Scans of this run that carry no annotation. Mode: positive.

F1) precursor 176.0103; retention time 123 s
76.9971:20 86.0027:29 87.9991:29 95.0104:100 97.0017:12 104.0050:12 107.0004:13 107.9926:10 115.9067:6 116.0044:52 116.0984:12 125.0091:7 146.0065:24 156.9816:9

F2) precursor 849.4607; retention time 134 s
84.0801:42 86.0958:5 99.0920:5 144.1013:16 161.1290:26 171.1154:13 196.0906:6 212.0943:6 229.1173:8 257.1238:7 271.1225:11 275.1255:8 289.1375:12 301.2261:7 317.1362:7 373.2177:5 515.3204:9 533.3292:32 534.3431:7 543.3126:8 661.3506:6 671.3392:5 689.3394:21 690.3373:5 808.0007:13 831.4634:19 832.4474:5 849.4617:100

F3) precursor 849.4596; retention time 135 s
82.0645:6 84.0807:30 86.0957:7 102.0918:19 112.0762:7 144.1016:23 161.1312:31 171.1164:15 194.0743:9 211.1124:9 218.1742:6 229.1256:6 239.1091:12 257.1134:7 299.1396:8 301.2373:6 344.0326:7 373.2087:13 465.2812:7 503.1333:6 515.3241:18 533.3351:50 599.3381:8 671.3256:8 689.3337:12 807.9990:31 831.4634:21 849.4663:100

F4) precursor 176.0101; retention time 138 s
77.0003:5 86.0029:44 86.9950:23 95.0083:100 96.0031:16 97.0021:7 98.0059:10 103.9897:6 104.0144:37 116.0061:43 116.0973:7 117.9973:6 120.9633:7 125.0113:26 136.9984:7 146.0030:6 156.9816:4

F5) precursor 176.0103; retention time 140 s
76.9299:9 86.0035:63 86.0457:13 86.9909:24 94.9697:6 95.0095:100 95.9874:8 96.0029:9 97.0119:12 104.0146:28 105.0083:10 116.0063:22 125.0110:39 146.0082:14

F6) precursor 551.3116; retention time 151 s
84.0803:10 86.0959:27 96.0831:3 112.0383:4 119.0847:10 132.0811:9 133.0768:6 144.1027:6 150.0193:6 150.0916:17 151.0961:4 171.1220:5 196.0955:4 206.0750:4 218.1554:67 224.0926:5 228.1600:4 235.1814:30 236.1850:7 245.1668:21 246.1694:4 305.1960:4 319.2056:10 391.1907:27 392.1956:10 515.2797:4 533.3071:8 551.3115:100

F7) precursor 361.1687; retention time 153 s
77.0360:5 102.9680:5 103.0495:6 121.0644:57 123.0461:100 131.0498:21 149.0587:18 161.0620:6 170.9535:7 187.0812:7 201.0941:6 293.0997:7 335.1731:8

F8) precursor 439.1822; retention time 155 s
79.0204:9 103.0551:12 121.0655:39 123.0440:100 124.0473:3 131.0511:26 149.0602:86 150.0635:4 165.0563:13 171.0789:3 193.0885:4 207.1011:5 329.1385:8

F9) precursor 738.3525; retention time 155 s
85.0314:12 118.0840:9 121.0662:24 123.0449:43 149.0607:100 150.0623:7 161.0577:7 163.0730:10 165.0499:6 176.0853:7 207.1120:10 251.1117:8 272.1581:6 289.0494:9 315.1585:6 329.1438:15 339.1919:6 343.1533:15 357.2074:32 361.1697:21 368.3162:8 376.2285:9 389.1658:10 392.6545:8 405.1473:15 472.1010:6 504.2431:6 525.7382:11

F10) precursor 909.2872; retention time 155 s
122.0570:4 146.8829:4 147.0446:100 148.0518:9 161.0634:3 177.0553:20 201.0595:4 213.0845:4 216.0739:4 230.9910:4 234.0605:4 245.1124:4 275.0956:20 305.1118:8 306.1108:4 315.1783:5 351.0871:4 359.2191:3 399.1552:5 411.1621:4 412.6990:3 433.2106:3 469.1587:22 575.2479:4

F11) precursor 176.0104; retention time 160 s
76.9988:5 77.9786:7 82.9723:6 86.0036:7 86.9923:12 94.9334:4 95.0086:100 95.9978:9 104.0155:52 108.0152:4 109.9153:7 115.9352:4 116.0047:21 116.9963:4 125.0127:11 146.0070:10

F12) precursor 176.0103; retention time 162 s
75.1024:6 77.9883:7 86.0038:13 86.9944:8 95.0098:100 95.0801:3 95.9979:5 97.0046:7 102.9509:5 104.0138:53 105.0087:4 107.0209:4 113.0184:3 116.0072:43 117.0002:6 117.1567:5 125.0101:5 137.0065:8 146.0071:3

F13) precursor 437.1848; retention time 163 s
107.0497:100 119.0857:6 133.0670:14 143.0334:12 144.0572:4 145.0644:17 147.0785:22 149.0644:5 151.0788:5 157.0622:4 158.0724:4 159.0815:5 171.0794:5 194.1065:3 199.0657:5 199.1159:4 205.0874:5 221.1171:5 235.0772:6 235.1128:5 271.1184:10 283.1267:10 309.1156:4 315.1700:5 331.1595:10 358.9455:5 377.1606:21 378.1699:7

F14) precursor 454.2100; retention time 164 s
107.0500:77 108.0520:7 127.0477:6 133.0673:15 134.0677:7 139.0430:10 144.0309:8 145.0629:12 147.0821:18 151.0402:9 170.0751:6 187.1062:6 205.0840:8 209.1066:7 217.0876:6 221.1174:8 222.1077:6 229.0518:6 239.1059:12 265.1212:7 271.1200:19 281.1249:11 283.1281:16 331.1567:25 357.1291:6 377.1617:100 378.1622:23 413.2744:7

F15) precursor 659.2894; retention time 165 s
103.0559:25 123.0446:100 125.0575:7 131.0500:27 149.0614:95 162.8789:6 163.0737:24 177.0939:10 187.1104:20 193.0765:6 203.1077:47 204.1099:11 205.1283:10 225.0572:8 239.0682:12 243.0649:70 244.0683:14 251.0737:20 253.0809:14 261.0872:6 269.0860:40 283.0914:8 291.1006:7 311.1342:7 325.1530:6 435.1812:35 443.1790:7 461.1937:29

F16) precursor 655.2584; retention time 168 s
123.0444:51 131.0496:19 147.0455:5 149.0589:100 150.0652:4 163.0773:6 189.0851:4 191.0770:4 197.0560:4 225.0551:11 231.0452:4 243.0656:56 244.0704:6 249.0775:4 251.0709:32 253.0803:4 257.0863:5 264.0707:4 269.0833:28 270.0866:11 271.0782:6 271.1039:4 295.0972:21 309.1083:5 353.1428:5 431.1538:5 475.1779:12 489.1916:5

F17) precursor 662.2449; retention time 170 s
115.0575:5 117.0704:7 134.9828:6 162.0678:7 177.0919:100 189.0141:5 248.0815:6 251.0555:7 254.0562:5 271.0479:9 278.0461:11 279.0496:5 281.0676:5 293.0720:6 294.0715:6 311.0786:6 312.0357:7 314.0635:5 421.3862:5 422.1558:8 448.1079:5 461.1217:5 477.1518:7 484.1484:8 485.1064:5 501.1602:8 519.1518:12 655.2084:11

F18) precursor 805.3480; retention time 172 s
107.0480:18 119.0518:18 135.0433:23 146.0667:25 147.0505:37 148.0530:18 149.0232:75 172.9987:21 175.0734:17 177.0523:25 177.0886:100 185.0957:16 190.0671:21 191.0339:65 193.0457:16 203.0717:17 259.0391:18 305.0667:59 306.0682:17 339.0888:20 357.0919:22 387.1121:61 388.1170:39 442.1841:17 476.0699:19 501.7395:20 503.1661:45 526.1082:19

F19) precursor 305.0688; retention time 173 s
79.0159:7 93.0708:4 106.0790:4 115.0547:14 118.0407:7 125.0590:13 132.0558:4 144.0545:7 153.0545:7 160.0516:6 161.0604:9 165.0514:4 167.0035:4 168.0923:4 172.0540:4 175.0781:10 188.0794:6 192.0434:4 193.0950:5 194.0189:8 203.0693:34 215.0776:5 219.0245:4 231.0695:18 232.0696:7 233.0476:8 290.0521:10 305.0681:100

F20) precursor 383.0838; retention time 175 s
79.0207:20 118.1506:4 134.9782:4 152.9877:15 171.0016:11 190.0612:3 203.0690:14 212.9924:9 231.0626:33 234.0550:3 246.0537:3 261.0728:7 263.1200:3 305.0660:100 306.0716:8 321.1091:10 351.1247:6 366.1112:17

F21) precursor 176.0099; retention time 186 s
76.9948:4 77.9759:5 77.9894:13 86.0006:23 86.0881:3 86.9951:12 87.9319:5 87.9985:8 95.0100:100 95.9965:3 104.0141:62 107.0011:4 107.9878:3 108.9877:6 116.0060:44 124.8926:5 125.0117:17 146.0092:11

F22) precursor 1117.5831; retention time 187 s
83.0508:33 85.0273:57 141.0153:40 147.1182:42 159.1182:36 161.1315:33 171.1210:28 187.1502:35 189.1628:25 197.1392:34 199.1491:30 201.1322:25 203.1788:29 215.1810:34 229.1617:50 377.2827:35 405.3144:46 417.3167:100 423.3297:40 435.3267:71 436.3352:71 453.3359:64 454.3442:45 495.3464:27 507.3867:34 513.3633:41 514.3587:34 612.3665:31

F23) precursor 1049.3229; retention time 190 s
335.0546:5 350.0779:11 365.1018:100 366.1051:16 707.2153:3

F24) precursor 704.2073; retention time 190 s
278.0246:5 327.0571:4 327.0883:6 335.0550:11 341.0533:31 347.0694:10 348.0746:5 349.0663:17 350.0597:28 356.0760:35 357.0780:4 364.0888:12 365.1001:18 371.0993:11 525.6418:9 526.1385:7 533.1511:100 533.6523:44 534.1542:16 534.6558:4

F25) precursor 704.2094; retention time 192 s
269.0254:4 275.0628:4 278.0265:9 327.0532:10 327.0857:6 328.0923:5 330.7578:4 335.0523:43 341.0523:36 342.0522:4 347.0735:10 347.7867:4 349.0624:24 350.0233:7 350.0693:28 351.0589:4 356.0768:45 357.0749:4 364.0955:8 365.0991:48 371.0986:19 406.0530:3 525.6356:6 526.1391:5 533.1508:100 533.6530:63 534.1602:25 534.6591:4

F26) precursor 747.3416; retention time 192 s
107.0493:19 123.0445:100 124.0504:10 137.0625:5 149.0610:17 159.1146:6 163.0765:49 177.0918:7 185.0955:5 187.1162:35 188.1095:6 203.1098:25 205.1211:26 206.1301:6 213.0501:7 227.0742:9 243.0667:24 244.0708:10 257.0830:8 261.0924:7 283.1026:5 357.1737:6 435.1840:27 475.2438:6 501.2664:7 609.2908:11 627.2983:50 628.2947:10

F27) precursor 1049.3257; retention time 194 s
335.0551:7 350.0796:11 365.1027:100 366.1053:18 707.2167:5

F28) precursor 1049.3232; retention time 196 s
335.0552:8 350.0777:11 365.1024:100 366.1062:20 707.2154:5

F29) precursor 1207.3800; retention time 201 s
291.1025:14 292.1050:5 300.0996:19 305.0806:7 306.0899:4 307.0976:5 320.1077:23 321.1125:54 322.1179:7 351.0862:8 351.1231:28 352.1274:5 366.1111:100 367.1150:27 368.1214:3 382.1059:7 397.1293:43 398.1362:7

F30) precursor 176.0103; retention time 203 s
76.9968:7 86.0028:15 94.9643:5 95.0086:100 95.1105:4 96.0020:20 104.0152:47 107.0020:13 115.0059:5 116.0065:16 116.9924:4 118.9936:7 125.0120:32 146.0074:11

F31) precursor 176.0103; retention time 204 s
76.9993:12 85.9582:5 86.0023:26 87.9993:6 94.9839:8 95.0097:100 95.9967:14 104.0147:41 105.0136:5 106.9990:9 109.9826:5 116.0052:27 118.9953:4 120.9692:5 125.0103:10 146.0096:9 147.0057:8

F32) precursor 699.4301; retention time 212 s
81.0684:20 93.0693:9 95.0857:8 105.0711:6 107.0857:7 109.1016:9 121.1018:10 123.1148:5 135.1170:18 137.1316:4 147.1151:5 151.0396:100 152.0424:10 161.0976:4 161.1337:4 165.0539:8 177.1633:4 179.0698:4 189.0539:6 191.0705:9 219.1025:6 231.1022:4 259.1362:5 271.1320:4 285.1511:6 323.2006:5 341.2145:23 342.2166:6

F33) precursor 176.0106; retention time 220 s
77.0002:7 77.9842:10 79.0230:4 86.0023:30 86.8946:9 86.9926:14 87.9968:10 91.9990:5 95.0094:100 96.0103:16 104.0145:35 109.9874:6 116.0050:45 118.9934:7 120.9592:5 125.0097:6 127.0033:5 138.9591:5 146.0068:6

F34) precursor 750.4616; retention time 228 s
109.1031:9 119.0886:10 133.0275:13 135.0415:21 145.1009:8 147.0809:11 151.0384:55 161.0945:21 163.0400:9 189.0554:13 189.0889:12 191.0697:8 199.0741:22 201.0908:9 241.1268:8 255.1412:12 281.1490:9 285.1483:14 323.2004:100 324.2023:16 339.1972:39 341.2079:8 357.2059:26 595.2455:25 596.2554:13 614.2733:8 679.3977:69 680.4000:35

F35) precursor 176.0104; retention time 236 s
72.9901:13 78.0204:8 85.9984:12 86.9472:16 86.9916:20 94.9773:18 95.0087:100 96.0005:36 104.0179:16 106.0121:14 107.0027:26 107.0474:12 116.0060:72 120.9637:17 125.0079:35 133.0459:12 137.0059:16 146.0084:28 156.9866:9

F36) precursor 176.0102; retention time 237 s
86.0037:27 86.0921:4 86.9940:41 87.9946:9 93.8953:6 95.0106:100 95.1120:7 95.9985:8 100.9779:5 104.0124:75 115.9865:15 116.0052:49 116.9952:11 118.9924:9 124.9977:13

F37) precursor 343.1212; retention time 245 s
103.0511:9 104.0630:8 123.0071:45 131.0489:8 137.0245:27 138.0301:11 148.0490:10 160.0506:15 173.0160:6 181.0479:13 187.0345:8 187.0569:7 229.0863:8 248.0904:11 266.0656:9 267.0705:7 282.0968:7 283.0605:8 285.0848:27 295.0516:7 299.0927:26 310.0612:12 313.0755:26 314.0701:14 315.0714:7 327.0852:34 328.0904:39 343.1201:100

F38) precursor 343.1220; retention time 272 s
84.0701:12 115.0627:13 123.0078:16 135.0820:13 147.0435:27 148.0517:23 151.0070:16 151.0421:17 161.0610:12 162.0661:19 165.0237:14 166.0236:11 168.0612:13 174.0411:14 250.0679:20 252.0398:13 281.1286:17 282.0869:40 285.0787:45 286.0874:17 299.0910:71 311.0949:25 313.0727:49 314.0962:15 327.0888:26 328.0992:86 329.1038:21 343.1196:100

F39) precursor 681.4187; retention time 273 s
81.0686:26 93.0697:11 107.0856:13 109.0995:18 119.0856:20 133.0339:12 133.0660:21 133.1015:13 135.0424:16 143.0873:15 145.1039:22 147.0799:18 151.0377:100 152.0392:14 165.0536:20 179.0747:11 189.0583:10 217.0862:12 219.1049:19 229.0874:11 243.1047:11 323.2015:13 341.2123:78 342.2154:11 645.3995:13 663.4008:21 664.4171:13 681.4210:15

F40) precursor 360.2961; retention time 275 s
71.0844:5 79.0199:100 79.0537:3 81.0589:4 83.0686:6 83.0836:4 95.0877:8 97.0657:18 97.1021:4 100.0758:4 105.0335:5 107.0806:9 110.0971:5 111.1150:4 112.1227:5 128.1079:11 130.0685:4 135.1215:6 153.1277:7 191.1819:12 198.1847:7 203.0689:4 226.2171:4 265.2507:12 266.2609:7 282.2800:37 283.2609:7

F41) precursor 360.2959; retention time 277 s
79.0200:83 80.0238:15 83.0865:7 86.0596:10 95.0858:13 97.0637:6 97.1026:23 100.0752:7 102.0903:8 111.1220:11 128.1092:12 192.0728:9 198.1849:5 205.1885:8 209.8922:6 247.2367:17 264.2661:5 282.2820:100

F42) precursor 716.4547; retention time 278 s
107.0490:6 107.0862:9 109.0995:6 121.1034:11 123.1177:10 133.0692:7 135.1160:13 147.0775:6 147.1172:8 149.1315:6 151.0387:100 152.0419:10 165.0538:12 177.0523:9 189.0569:9 190.1721:6 193.0863:7 219.1058:7 231.1029:6 245.1190:6 259.1326:7 285.1478:17 337.0225:7 341.2125:42 342.2199:6 581.2496:6 637.3018:11 638.2972:6

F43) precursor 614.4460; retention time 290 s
81.0716:9 95.0861:33 105.0703:7 107.0861:12 109.1014:10 123.1177:11 133.0623:15 133.1002:7 134.1075:7 135.1191:26 147.1201:7 149.1313:8 151.0400:100 152.0403:12 161.0939:6 163.1471:6 165.0445:6 165.1298:6 177.0556:9 187.0772:7 189.1636:8 191.1778:7 203.1836:9 221.1917:10 239.2020:33 257.2115:69 285.1472:16 341.2183:7

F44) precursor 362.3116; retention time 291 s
79.0204:21 88.0755:5 284.2971:100 285.2988:11

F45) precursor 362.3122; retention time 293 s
79.0191:14 103.0961:6 116.1051:4 116.9731:7 120.1036:5 122.9009:6 122.9418:4 142.1589:4 153.9626:4 156.9496:4 166.9351:4 173.9011:4 209.8710:8 255.0605:5 270.8865:11 284.2958:100 285.3017:14 288.9025:7 298.8807:5 316.8932:11

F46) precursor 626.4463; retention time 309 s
123.0423:100 124.0499:18 137.0599:12 145.9939:5 175.0789:6 206.1233:7 223.0626:5 225.0488:8 265.1839:8 282.3169:70 282.8654:4 283.3183:19 355.0623:6 366.1115:7 366.9718:8 371.1350:4 397.1358:5 437.7147:10 444.3857:40 445.3896:12 446.3670:7 462.3982:53 463.4002:8 567.3126:5 626.4492:44

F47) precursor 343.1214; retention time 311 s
79.0554:7 92.0085:10 105.0722:8 108.0247:10 110.0369:5 120.0633:8 121.0239:6 135.0794:5 136.0842:5 147.0245:5 165.0145:11 225.0326:5 268.0546:6 282.0920:23 283.0966:7 284.0620:5 285.0757:10 286.0735:7 299.0570:18 299.0955:9 300.0964:9 311.0979:21 312.0310:6 313.0724:25 327.0811:16 328.0966:31 329.0883:8 343.1169:100

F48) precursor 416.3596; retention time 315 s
79.0213:100 83.0869:3 93.0716:4 97.1018:9 100.0770:6 107.0835:4 111.0797:5 111.1146:4 121.1026:11 149.1351:7 156.1395:4 170.1518:6 181.1643:4 198.1839:4 296.3343:3 303.3068:18 304.3045:4 321.3192:22 322.3256:4 338.3452:91 339.3457:12

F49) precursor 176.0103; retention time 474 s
86.0038:38 86.9933:9 95.0088:100 96.0043:12 104.0138:55 107.0005:5 116.0056:27 117.0001:3 125.0099:13 146.0059:10

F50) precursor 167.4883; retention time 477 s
70.9570:7 87.0165:5 90.9958:9 91.9856:8 92.9894:12 93.0328:11 100.0005:55 100.9701:11 101.8814:12 101.9986:100 103.8636:6 108.0176:72 109.0082:59 110.0014:9 110.8474:6 110.9729:7 111.0034:21 112.0099:12 120.9830:16 138.0206:16 138.9898:15 139.0177:8 152.9641:9 155.9576:13 165.9510:6

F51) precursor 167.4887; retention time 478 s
87.0173:11 88.0068:11 90.9513:18 92.9948:15 99.0148:13 100.0017:9 100.0791:9 100.9982:28 101.9387:7 101.9989:100 102.0622:7 102.9693:15 103.9680:7 108.0179:55 109.0086:9 111.0041:38 116.9067:8 118.0303:7 120.9842:7 121.9848:8 122.9922:8 137.0112:9 138.0170:20 138.9915:15 152.9464:6 156.9478:10

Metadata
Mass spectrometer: Maxis II HD Bruker q-TOF
Study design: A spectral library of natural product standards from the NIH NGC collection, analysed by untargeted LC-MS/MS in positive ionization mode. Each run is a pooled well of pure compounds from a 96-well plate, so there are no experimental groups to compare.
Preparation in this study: Pooled pure compounds per plate column, analysed by LC-ESI-MS/MS on a Maxis II HD Bruker q-TOF in positive mode with one LC method.
Sample: run type: standard; material: 3-(2-hydroxy-4-methoxy-6-methylphenoxy)-5-methylbenzene-1,2-diol
Dataset: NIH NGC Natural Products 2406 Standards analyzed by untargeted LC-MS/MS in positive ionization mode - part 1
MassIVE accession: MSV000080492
